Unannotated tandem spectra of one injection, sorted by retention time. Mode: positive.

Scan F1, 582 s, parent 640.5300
Peak m/z	623.5014	297.1478	241.0849	640.5232	149.0231	353.2125	199.0750	391.2874	436.3389	279.1569	167.0305	567.4500	313.2183	255.1386	391.2705	391.3072	241.1050
height	999	762	688	577	549	424	409	350	340	218	206	194	173	154	97	97	76

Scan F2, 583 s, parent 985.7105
Peak m/z	963.7258	985.7067	925.7769	980.7553	916.7379	655.4902	291.2314	980.8191	981.2828	916.7866	980.2733	899.7724	866.7144
height	999	719	386	282	170	136	123	107	94	71	45	42	40

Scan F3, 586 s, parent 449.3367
Peak m/z	149.0233	391.2850	167.0342	59.0625	279.1604	449.3425
height	999	195	102	96	64	61

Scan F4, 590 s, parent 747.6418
Peak m/z	747.6393	740.6744	711.5700	734.6431	467.4091	59.0622	523.4733	495.4399	551.5006	439.3772	734.5647	740.7260	369.3512	343.2247	184.0737	579.5230
height	999	444	377	298	281	180	165	128	112	81	72	44	37	36	32	26

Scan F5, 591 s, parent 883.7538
Peak m/z	847.6786	782.5703	883.7466	760.5805
height	999	241	192	41

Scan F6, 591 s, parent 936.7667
Peak m/z	847.6768	936.7767	883.7468	782.5657	625.5186
height	999	502	355	274	59

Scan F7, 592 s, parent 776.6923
Peak m/z	369.3515	706.6119	776.6920	367.3402	88.1141	385.3451	689.5848
height	999	269	143	86	78	56	49

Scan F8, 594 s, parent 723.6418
Peak m/z	723.6327	369.3531	710.6429	682.6125	59.0627	367.3356	287.2791	371.3566
height	999	811	547	421	196	70	41	41

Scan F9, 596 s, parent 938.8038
Peak m/z	899.7084	938.7975	909.7643	88.1131
height	999	694	433	75

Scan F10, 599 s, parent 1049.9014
Peak m/z	1049.8969	184.0725	988.8207	964.8246	949.7256	1009.6882	1009.7918	1031.9001	959.7849	1009.8425	769.6528	951.7243	767.6411	793.6280
height	999	170	103	82	70	40	38	22	15	14	13	11	11	8

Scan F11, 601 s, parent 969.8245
Peak m/z	965.6982	965.8288	599.5009	623.5025	920.7657	624.5082	648.5024	903.7355	952.7463	621.4837
height	999	381	213	192	173	128	69	48	44	41

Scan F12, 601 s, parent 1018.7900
Peak m/z	1014.8434	985.7947	1018.7842	972.7974	969.7629
height	999	486	373	259	41

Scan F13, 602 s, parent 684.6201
Peak m/z	684.6231	369.3511	649.5990	667.6013	203.1847	279.2316	215.1790	177.1629	371.3495	287.2714	123.1141	252.2564
height	999	631	290	129	48	42	37	33	32	28	28	26

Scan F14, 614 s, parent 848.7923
Peak m/z	577.5084	575.4962	576.5059	574.4896	551.4930	550.4911	549.4803	548.4741	603.5251	831.7319	602.5202	573.4853	547.4717	578.5190	579.5236	601.5162
height	999	939	799	642	608	581	488	315	242	227	177	153	93	67	63	44

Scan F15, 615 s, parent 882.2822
Peak m/z	851.7069	848.7591	575.4991	577.5059	576.5078	882.2761
height	999	199	58	49	48	47

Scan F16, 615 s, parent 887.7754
Peak m/z	851.7068	887.7749	882.7651	848.7639	882.2670	881.7538	577.5132	59.0626	602.5234	786.6049	597.4755	578.8220	576.5025	575.5061	551.4943
height	999	963	446	205	122	122	68	54	50	45	44	42	41	40	40

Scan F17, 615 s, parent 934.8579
Peak m/z	916.8447	934.8520	612.6048	575.5023	264.2682	613.5173	896.7657
height	999	234	144	100	95	58	47

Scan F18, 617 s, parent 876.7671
Peak m/z	578.5095	577.5054	859.7604	579.5167	603.5179	602.5126	576.5015	601.5060	575.4977	604.5262	605.5292	600.5052	580.5225	869.8286	870.7562	869.7245	789.6321	782.5560	858.7483	314.2831	264.2406	581.5297	873.9149
height	999	802	558	552	483	445	369	296	198	156	123	92	84	81	71	63	55	53	53	53	48	42	40

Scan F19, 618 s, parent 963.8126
Peak m/z	963.8102	956.8539	956.7681	927.7416	59.0633	939.7546
height	999	508	240	145	76	21

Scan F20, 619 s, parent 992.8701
Peak m/z	992.8616	963.8100	88.1138	956.8596	956.7679
height	999	267	189	38	14

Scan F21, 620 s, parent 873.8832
Peak m/z	576.5063	600.5069	578.5222	856.7460	574.4913	575.5033	599.5035	577.5185	573.4876	602.5217	604.5366	550.4904	601.5188	549.4872	552.5064	838.7339	603.5337	261.2218	870.9676	313.2739	834.7510	551.5026	339.2895
height	999	990	704	579	534	523	418	365	258	253	163	146	110	88	87	82	72	58	57	56	52	49	46

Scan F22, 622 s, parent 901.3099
Peak m/z	579.5259	578.5227	860.7700	577.5147	601.5111	580.5282	884.7679	627.5255	901.3156	883.7629	628.5298	602.5160	575.5038	626.5215	600.5046	563.5034	603.5239	576.5049	561.4866	587.5009	596.8582	288.2414	604.5333	287.2373	340.2933	589.5187	339.2882	314.2778	270.2294	313.2729	599.5038	597.8609	289.2454	203.1789
height	999	825	521	411	402	381	354	328	246	233	204	204	187	185	178	162	157	154	140	120	75	75	73	64	55	52	51	48	46	45	42	41	41	41

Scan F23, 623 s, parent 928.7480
Peak m/z	603.5338	575.5030	625.5198	627.5331	651.5347	601.5198	907.7737	653.5485	911.7853	924.8005	928.7363	577.5154	339.2905	629.5394	605.5428	606.5458	578.5150	628.5331	604.5345	315.2687	889.7664	654.5475	607.5478	265.2547	579.5167	655.5506	576.5037	599.5062	313.2740	631.5480	337.2753	203.1795
height	999	864	798	731	627	431	310	276	266	211	173	171	157	138	118	117	105	90	81	72	72	62	56	54	51	49	49	45	44	43	41	41

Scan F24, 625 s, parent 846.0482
Peak m/z	549.4860	822.7505	577.5179	523.4724	551.5037
height	999	841	442	364	299

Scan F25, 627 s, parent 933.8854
Peak m/z	102.1281	889.7883	892.8163	892.7413	601.5200	575.5078	577.5135	892.8701	103.1312	857.7093	845.6651	892.6926	889.8789	677.5556	871.8631	603.5444	875.7314	578.5190	892.5780
height	999	755	480	382	297	256	187	130	107	90	88	80	80	74	55	47	43	42	41

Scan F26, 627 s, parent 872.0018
Peak m/z	369.3524	688.6021	367.3364	577.5170	575.5010
height	999	211	152	94	88

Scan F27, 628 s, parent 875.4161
Peak m/z	575.5007	601.5166	577.5159	602.5206	576.5045	578.5195	604.5357	603.5342	858.7608	263.2372	872.9828	857.7577	840.7504	265.2530
height	999	862	810	792	751	585	353	334	323	66	62	55	51	42

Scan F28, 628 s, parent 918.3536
Peak m/z	918.3499	613.8910	614.8993	612.8868	576.5065	602.5219	578.5206	575.5038
height	999	916	196	187	57	53	46	42

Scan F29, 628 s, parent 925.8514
Peak m/z	578.5219	604.5384	577.5188	626.5226	908.7777	603.5347	652.5380	625.5189	613.8898	651.5344	313.2548	339.2899	922.8372	287.2373	628.5383	314.2578	602.5221	340.2926	624.5056	612.8842	614.8971	890.7674
height	999	745	696	509	486	419	315	244	190	122	94	91	63	56	55	55	54	50	43	43	41	41

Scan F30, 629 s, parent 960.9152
Peak m/z	958.8751	952.8255	102.1283	959.3779	958.7781	103.1309
height	999	309	186	105	92	44

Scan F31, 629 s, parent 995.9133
Peak m/z	960.8862	958.8809	88.1131	952.8228	958.7844	960.8256	961.4065	958.8266	935.7959	960.7410	89.1158	960.3781	605.5453	613.9015	959.3826
height	999	862	504	311	148	135	96	61	56	54	48	44	44	43	41

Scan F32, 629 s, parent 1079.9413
Peak m/z	1079.9448	184.0730	995.8812	960.8859	958.8810	795.6736	952.8274
height	999	166	146	61	47	20	16

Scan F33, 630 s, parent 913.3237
Peak m/z	913.3217	609.8657	610.8724	608.8608	611.8797	591.5341	612.8828	577.5211	613.5173	603.5338	601.5163	895.7784	592.5349	639.5319	896.7777	894.8652	613.8918	589.5188	625.5172	578.5230	607.8521	895.8678	614.5176	640.5367	627.5287	339.2892	626.5179
height	999	267	197	190	140	93	68	67	59	56	46	42	39	39	33	33	30	29	26	24	21	21	19	19	16	13	11

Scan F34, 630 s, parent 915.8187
Peak m/z	611.8798	612.8858	915.8112	613.8910	610.8715	913.3212	913.8045	609.8646	608.8598
height	999	852	307	296	209	154	92	63	42

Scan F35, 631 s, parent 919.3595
Peak m/z	919.3564	614.8962	613.8925	916.3385	612.8843	611.8790	615.8995
height	999	553	285	68	55	48	28

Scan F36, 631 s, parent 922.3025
Peak m/z	919.3549	614.8942	613.8911	922.3002	615.8970	612.8844
height	999	988	548	455	66	43

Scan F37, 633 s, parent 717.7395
Peak m/z	371.3589	381.3522	370.3558	372.3618	369.3513	702.6166	147.1170	257.2277	297.2585	161.1327	700.6013	311.2752	255.2123	396.3721
height	999	982	946	356	335	221	52	52	50	49	48	45	43	42

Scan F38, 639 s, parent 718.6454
Peak m/z	695.5738	718.6508	370.3559	371.3587	369.3509
height	999	408	117	82	59

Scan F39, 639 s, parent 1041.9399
Peak m/z	1041.9366	369.3520	718.6468	673.5919	695.5754	370.3556	371.3584
height	999	460	207	91	72	61	34

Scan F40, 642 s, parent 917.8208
Peak m/z	603.5341	605.5493	601.5181	917.8271	629.5524	577.5186	575.5031
height	999	199	181	153	133	90	81

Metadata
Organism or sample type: Mus musculus
Study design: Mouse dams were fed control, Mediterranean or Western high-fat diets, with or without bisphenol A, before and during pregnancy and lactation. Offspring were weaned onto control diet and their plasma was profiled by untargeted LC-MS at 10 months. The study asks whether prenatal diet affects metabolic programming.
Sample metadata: material: plasma; treatment: maternal Western high-fat diet, no BPA; time: 10 months
Study: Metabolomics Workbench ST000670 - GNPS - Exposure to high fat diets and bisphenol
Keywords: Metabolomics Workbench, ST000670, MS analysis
